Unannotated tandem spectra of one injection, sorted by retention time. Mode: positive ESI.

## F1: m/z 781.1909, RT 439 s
ProductMz  int
=====================
167.0358   8
223.0471   16
224.0465   8
284.9955   16
285.9950   11
299.0505   7
300.0489   7
301.0480   9
355.0605   45
356.0635   25
357.0557   22
358.0533   9
359.0224   14
360.0193   16
361.0186   17
371.0876   7
372.0926   6
781.1876   100

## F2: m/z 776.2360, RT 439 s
ProductMz  int
=====================
184.0560   14
223.0461   36
225.0234   14
266.9839   11
281.0432   17
284.9963   24
285.9985   10
299.0478   80
300.0508   14
341.0080   13
355.0614   100
356.0638   42
357.0570   21
359.0195   39
360.0204   15
371.0932   40
429.0822   15
430.0883   16

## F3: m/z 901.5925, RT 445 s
ProductMz  int
=====================
284.8034   2
645.3478   8
659.3591   3
901.5917   100

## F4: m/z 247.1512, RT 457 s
ProductMz  int
=====================
83.0273    5
107.0313   10
120.0516   5
124.0597   100
125.0609   5
148.0625   23
149.0602   3
154.0483   3
165.0908   5

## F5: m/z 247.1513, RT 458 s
ProductMz  int
=====================
83.0271    6
107.0294   8
120.0546   7
124.0600   100
125.0643   7
148.0630   21
154.0516   6
165.0913   13

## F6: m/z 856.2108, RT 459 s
ProductMz  int
=====================
73.0110    7
223.0466   10
284.9992   8
299.0489   13
343.0016   6
355.0617   24
356.0611   21
357.0588   29
358.0590   11
359.0219   8
359.0592   7
360.0188   8
361.0208   10
362.0223   7
372.0981   11
373.0879   7
431.0802   7
856.2117   100

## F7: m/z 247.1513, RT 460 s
ProductMz  int
=====================
107.0318   9
120.0535   8
124.0596   100
125.0603   5
148.0620   31
165.0907   12

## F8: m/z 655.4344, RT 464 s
ProductMz  int
=====================
80.9141    4
244.1096   4
283.2443   4
443.2957   4
445.2676   32
446.2724   9
460.2908   87
461.2922   32
462.3031   9
479.3195   4
653.2830   4
655.4334   100

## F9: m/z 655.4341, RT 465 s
ProductMz  int
=====================
107.9364   3
255.1245   5
283.2489   4
417.2329   6
445.2675   31
446.2689   13
460.2903   100
461.2932   37
462.2919   11
478.3035   4
655.4351   85

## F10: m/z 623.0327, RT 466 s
ProductMz  int
=====================
287.9339   5
289.9292   8
329.9482   6
331.9438   16
351.9490   11
373.9590   7
393.9647   26
413.9713   15
415.9652   14
416.9545   5
455.9830   24
457.9788   7
475.9892   24
477.9841   40
540.0045   100
541.0075   10
558.0159   38
623.0318   99

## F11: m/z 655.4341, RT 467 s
ProductMz  int
=====================
80.9159    3
417.2360   4
444.2939   5
445.2679   27
446.2717   7
447.2699   4
460.2903   81
461.2955   30
462.2955   4
478.3070   3
653.3748   3
653.4755   4
655.4354   100

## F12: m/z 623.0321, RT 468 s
ProductMz  int
=====================
287.9352   5
289.9311   6
290.9140   6
291.9243   5
331.9420   16
351.9517   9
353.9466   6
393.9639   27
413.9702   13
415.9656   13
455.9833   22
457.9785   7
475.9890   21
477.9851   41
540.0038   100
541.0103   9
558.0168   34
623.0314   82

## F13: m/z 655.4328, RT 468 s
ProductMz  int
=====================
80.9168    4
255.1248   6
283.2550   3
417.2307   4
443.2824   4
445.2670   24
446.2721   6
460.2909   76
461.2967   39
462.2970   12
478.3018   6
655.4341   100

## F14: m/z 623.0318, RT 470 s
ProductMz  int
=====================
289.9309   9
311.9358   6
329.9493   5
331.9432   13
351.9532   10
373.9550   6
393.9638   23
395.9610   7
413.9711   17
415.9668   17
455.9832   23
457.9807   6
475.9904   24
477.9849   45
540.0042   100
541.0076   9
558.0157   40
623.0312   94

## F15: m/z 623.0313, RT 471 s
ProductMz  int
=====================
125.9643   5
269.9233   5
289.9313   9
290.9160   5
331.9438   14
351.9519   12
353.9470   6
393.9646   26
413.9693   15
415.9660   14
455.9831   23
457.9787   6
475.9898   26
477.9859   41
540.0044   100
541.0081   10
558.0140   31
623.0316   84

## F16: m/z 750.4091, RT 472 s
ProductMz  int
=====================
693.3537   4
709.3825   100
710.3865   47
711.3832   48
712.3834   28
713.3846   4

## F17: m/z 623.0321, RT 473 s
ProductMz  int
=====================
289.9315   8
291.9270   5
309.9401   4
331.9436   9
351.9511   8
353.9456   6
393.9648   26
413.9699   14
415.9663   17
455.9845   17
457.9774   6
475.9899   25
477.9854   37
478.9867   4
540.0038   100
541.0079   8
558.0151   30
623.0323   86

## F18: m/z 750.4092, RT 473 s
ProductMz  int
=====================
709.3804   100
710.3875   52
711.3825   55
712.3861   24
713.3843   5

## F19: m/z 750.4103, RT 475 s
ProductMz  int
=====================
709.3824   100
710.3878   42
711.3838   52
712.3835   15

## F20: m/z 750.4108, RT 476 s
ProductMz  int
=====================
709.3823   100
710.3862   42
711.3820   48
712.3812   23
713.3968   3

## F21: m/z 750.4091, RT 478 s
ProductMz  int
=====================
709.3810   100
710.3843   52
711.3820   47
712.3809   16

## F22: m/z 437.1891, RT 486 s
ProductMz  int
=====================
158.9416   5
209.0625   6
267.0954   10
435.2104   7
437.1873   100

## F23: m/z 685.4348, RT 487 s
ProductMz  int
=====================
123.0179   8
311.2793   7
369.3068   5
682.2953   7
683.4471   5
683.5433   13
685.4340   100

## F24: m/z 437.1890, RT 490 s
ProductMz  int
=====================
184.8726   5
267.0970   11
409.1569   4
435.2125   5
435.2324   8
437.1864   100

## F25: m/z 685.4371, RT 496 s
ProductMz  int
=====================
685.4370   100

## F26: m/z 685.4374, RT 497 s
ProductMz  int
=====================
685.4376   100

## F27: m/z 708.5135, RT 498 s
ProductMz  int
=====================
226.9344   6
383.1294   4
439.1950   18
495.2630   88
496.2681   27
497.2754   4
551.3271   100
551.4274   3
552.3290   38
553.3347   8
607.3917   81
608.3910   36
609.3947   7
663.4540   58
664.4600   25
665.4688   5

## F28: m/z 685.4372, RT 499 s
ProductMz  int
=====================
685.4372   100

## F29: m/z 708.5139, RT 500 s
ProductMz  int
=====================
439.1983   10
440.2032   7
495.2629   84
496.2655   27
497.2724   6
551.3249   100
552.3298   30
553.3377   5
607.3900   83
608.3972   36
609.3961   10
663.4517   45
664.4537   31
665.4580   4

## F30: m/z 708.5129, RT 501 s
ProductMz  int
=====================
226.9337   3
439.1971   19
440.1926   6
495.2632   95
496.2649   30
497.2681   4
551.3268   100
552.3289   32
553.3357   8
607.3909   88
608.3940   38
609.3948   11
663.4546   59
664.4602   37
665.4676   5

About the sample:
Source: Staphylococcus sp.
Instrument: impact HD
Sample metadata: material: culture extract of skin isolate; setting: human skin isolate; extract: SPE HLB, 100% MeOH elution; medium: TSB
Study: Human Skin Microbiome Isolates
Repository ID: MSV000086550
